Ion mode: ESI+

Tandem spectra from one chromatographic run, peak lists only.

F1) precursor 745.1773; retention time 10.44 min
117.091 113
132.985 123
214.132 116
278.143 130
284.267 110
291.169 137
351.204 110
691.447 147
712.985 120
741.553 123
741.986 123
742.846 188
743.200 212
745.175 999

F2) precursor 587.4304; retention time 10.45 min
132.985 23
173.014 24
181.086 37
193.048 28
217.104 26
293.178 24
311.141 31
315.125 24
321.183 32
369.141 21
584.742 47
585.396 24
585.436 27
587.429 999

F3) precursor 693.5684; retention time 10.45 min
183.211 57
205.078 55
345.157 59
438.784 67
451.289 65
522.307 51
609.759 69
669.456 49
690.236 59
690.465 65
691.319 79
691.464 63
691.725 59
693.565 999

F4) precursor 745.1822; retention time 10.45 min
137.096 142
221.078 164
448.297 133
577.401 178
612.909 142
666.809 155
699.910 146
741.659 138
741.863 160
742.570 146
743.259 169
743.403 164
743.510 244
745.179 999

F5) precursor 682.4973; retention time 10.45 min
131.102 90
137.055 86
199.025 90
299.283 83
302.967 90
320.878 117
330.992 90
482.991 96
493.654 90
679.193 86
679.492 190
680.305 86
680.483 141
682.488 999

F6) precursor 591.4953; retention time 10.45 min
80.950 77
115.961 77
365.195 80
381.332 97
390.197 87
401.253 94
420.314 80
587.931 506
588.431 999
588.547 174
588.930 228
589.442 158
589.570 97
591.495 537

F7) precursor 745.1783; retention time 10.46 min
205.082 49
251.094 56
261.140 56
483.350 53
495.844 60
569.619 64
577.483 77
641.442 49
685.451 56
719.371 81
741.872 73
742.483 75
743.171 70
745.182 999

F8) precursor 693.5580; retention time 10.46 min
137.054 88
262.186 68
269.173 73
369.190 71
419.951 68
467.306 73
488.398 86
651.127 76
651.441 91
690.531 66
691.262 98
691.487 86
691.735 88
693.566 999

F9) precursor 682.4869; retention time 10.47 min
101.095 95
192.076 88
209.085 91
267.998 95
269.136 151
276.153 107
314.320 88
459.434 85
496.822 95
524.335 107
593.511 135
680.002 107
680.795 88
682.491 999

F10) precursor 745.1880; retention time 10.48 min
123.039 447
175.125 492
215.152 999
247.830 462
275.921 581
305.870 835
326.041 492
331.240 656
563.168 507
741.230 522
742.245 507
743.002 567
743.186 955
743.515 969

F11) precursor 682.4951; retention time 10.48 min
112.987 87
125.028 82
134.996 93
175.956 82
191.073 108
221.078 84
271.092 90
279.203 90
328.768 105
452.127 96
679.442 96
679.571 84
680.579 117
682.494 999

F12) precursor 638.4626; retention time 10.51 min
209.068 66
233.112 69
243.858 98
249.228 82
295.192 77
311.149 64
365.235 77
431.301 66
609.941 66
634.909 74
635.427 82
635.501 64
636.377 82
638.466 999

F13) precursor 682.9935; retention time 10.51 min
197.117 93
201.052 108
251.110 117
309.195 99
329.177 114
382.996 78
517.059 81
575.359 84
651.483 87
680.475 206
680.817 221
681.013 120
681.447 108
682.990 999
